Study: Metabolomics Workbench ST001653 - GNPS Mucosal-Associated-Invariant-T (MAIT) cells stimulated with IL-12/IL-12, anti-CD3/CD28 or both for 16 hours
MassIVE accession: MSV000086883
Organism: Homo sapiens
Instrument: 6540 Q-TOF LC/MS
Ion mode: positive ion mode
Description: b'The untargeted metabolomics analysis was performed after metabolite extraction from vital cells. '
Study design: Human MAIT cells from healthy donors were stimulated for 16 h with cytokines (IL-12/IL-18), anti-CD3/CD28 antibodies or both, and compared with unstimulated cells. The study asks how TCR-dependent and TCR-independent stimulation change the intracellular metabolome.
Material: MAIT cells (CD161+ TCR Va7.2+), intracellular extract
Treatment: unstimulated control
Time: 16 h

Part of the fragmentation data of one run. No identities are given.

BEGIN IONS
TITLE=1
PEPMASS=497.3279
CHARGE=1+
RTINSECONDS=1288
80.9472 6
90.9762 15
124.0860 3
158.9645 12
184.8873 4
220.9349 2
226.9513 27
227.9512 5
229.0508 3
266.2612 2
292.9374 2
294.9343 2
296.1585 1
325.1963 2
343.1536 5
343.2258 1
381.2725 6
384.9350 1
397.2768 4
409.2186 4
423.2872 7
423.3358 2
423.8066 3
423.9088 2
442.2785 1
452.2722 3
467.4124 3
482.4039 6
497.3250 100
END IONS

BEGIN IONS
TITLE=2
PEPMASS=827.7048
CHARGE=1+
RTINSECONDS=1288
83.0870 11
86.0969 8
115.0751 7
162.1059 4
226.9531 3
275.1588 6
283.2585 5
294.9314 8
333.1609 3
423.1940 6
485.9988 4
489.8148 3
490.8574 8
498.9087 4
505.3322 6
523.4622 5
556.8613 12
556.8815 13
557.8602 4
569.3719 6
601.5147 3
625.3162 6
627.5252 11
647.4991 6
694.8250 4
711.4825 6
725.4928 4
728.5576 6
747.7886 5
770.6019 5
771.3914 10
781.4643 3
792.4389 3
827.7047 100
END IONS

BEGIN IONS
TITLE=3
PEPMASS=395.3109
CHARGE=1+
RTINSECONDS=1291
60.0128 26
83.0823 24
90.9735 24
101.0588 100
101.0955 9
101.1118 5
109.0997 46
109.1447 2
111.0058 11
115.0725 28
123.9716 40
124.9873 56
129.0028 16
129.0240 3
187.1464 16
255.3151 4
258.0854 10
313.9683 8
321.2064 19
347.2119 7
357.1436 38
357.1815 9
363.2842 34
363.3624 3
391.7296 40
395.3138 46
END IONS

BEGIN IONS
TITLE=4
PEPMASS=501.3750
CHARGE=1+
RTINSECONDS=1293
88.0462 5
89.0599 6
90.9773 6
108.0540 7
164.0799 3
180.1135 3
189.0892 4
232.9017 5
266.9266 2
280.1986 6
317.1464 2
327.2501 2
351.1580 2
357.8002 2
367.7946 2
379.1670 1
388.0975 2
392.2487 1
421.6916 1
427.2962 2
443.1617 2
468.9920 1
472.3040 3
486.3549 4
494.4400 2
501.3753 100
END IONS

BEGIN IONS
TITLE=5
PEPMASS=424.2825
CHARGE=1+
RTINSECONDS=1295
83.0848 73
90.9777 85
96.9919 88
133.0850 37
161.0284 38
163.0430 12
163.1505 29
167.0373 14
167.0717 34
211.0269 53
211.0618 12
220.9333 95
223.1270 8
237.1446 41
240.1595 42
241.8716 11
265.2607 8
265.2782 17
266.1517 35
283.1452 49
288.9197 69
349.2906 34
353.1231 8
353.2693 61
357.1470 100
359.2520 28
369.2692 9
392.3146 7
393.2617 17
393.4409 8
400.2549 22
424.2776 25
END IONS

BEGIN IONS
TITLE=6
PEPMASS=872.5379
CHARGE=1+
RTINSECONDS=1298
80.9483 3
87.0432 2
146.9781 4
150.0616 6
193.0576 4
216.9275 4
223.9677 6
242.9294 2
325.0019 6
383.1407 3
419.2935 4
447.3430 4
533.3707 3
593.1456 2
600.8681 3
602.2695 6
603.8578 3
621.4829 5
622.4843 2
622.9915 3
623.4926 2
635.3376 3
702.3537 5
740.6550 2
745.4689 14
746.4747 4
786.4420 3
787.6732 3
804.5486 100
805.5519 83
805.6568 2
806.5558 24
807.5643 3
807.8940 3
818.5909 3
872.5372 20
END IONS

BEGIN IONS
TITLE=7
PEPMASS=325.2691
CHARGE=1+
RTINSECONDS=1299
85.9983 48
86.0412 2
86.0940 47
91.0548 34
130.9764 4
165.0886 13
186.2209 70
191.0647 24
191.1429 5
201.0363 11
236.1347 26
238.9928 39
277.1518 22
277.1837 49
277.2433 4
277.2701 2
291.1928 24
291.2348 4
298.1651 22
321.6911 6
325.2715 100
END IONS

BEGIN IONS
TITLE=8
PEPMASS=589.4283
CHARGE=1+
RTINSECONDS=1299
81.0309 8
85.1010 14
90.9766 8
117.0898 5
144.0767 8
165.0852 9
190.9022 9
232.1417 4
255.1208 3
273.9066 4
281.2908 3
288.9253 3
312.1786 6
327.9267 4
331.0692 4
350.8895 8
355.1468 3
385.2310 11
392.7563 4
416.3555 3
425.3258 5
447.3321 7
490.3877 4
517.4176 6
526.2561 10
527.2731 4
547.3911 8
549.9282 4
556.3458 4
562.3374 5
572.4531 4
589.4272 100
END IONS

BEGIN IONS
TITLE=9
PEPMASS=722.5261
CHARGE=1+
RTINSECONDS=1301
60.0808 100
207.1008 2
226.9498 3
327.1051 3
343.8756 2
379.2135 5
392.1676 6
397.2840 2
548.8081 4
569.3933 2
603.3771 2
663.4523 3
667.4738 5
671.4064 3
677.4621 6
END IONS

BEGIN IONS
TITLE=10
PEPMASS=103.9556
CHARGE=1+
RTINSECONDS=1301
61.0837 100
64.9783 33
77.0386 73
77.0623 5
END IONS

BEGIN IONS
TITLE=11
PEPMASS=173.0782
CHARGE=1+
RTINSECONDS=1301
73.0641 100
73.0856 12
73.1033 6
81.0709 36
81.1018 3
88.9855 11
145.0758 11
155.0615 13
155.0762 4
END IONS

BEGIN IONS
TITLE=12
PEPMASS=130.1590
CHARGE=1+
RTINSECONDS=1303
60.9381 20
62.9275 100
62.9503 8
62.9718 4
86.1219 8
88.8783 6
92.9025 27
130.1570 59
END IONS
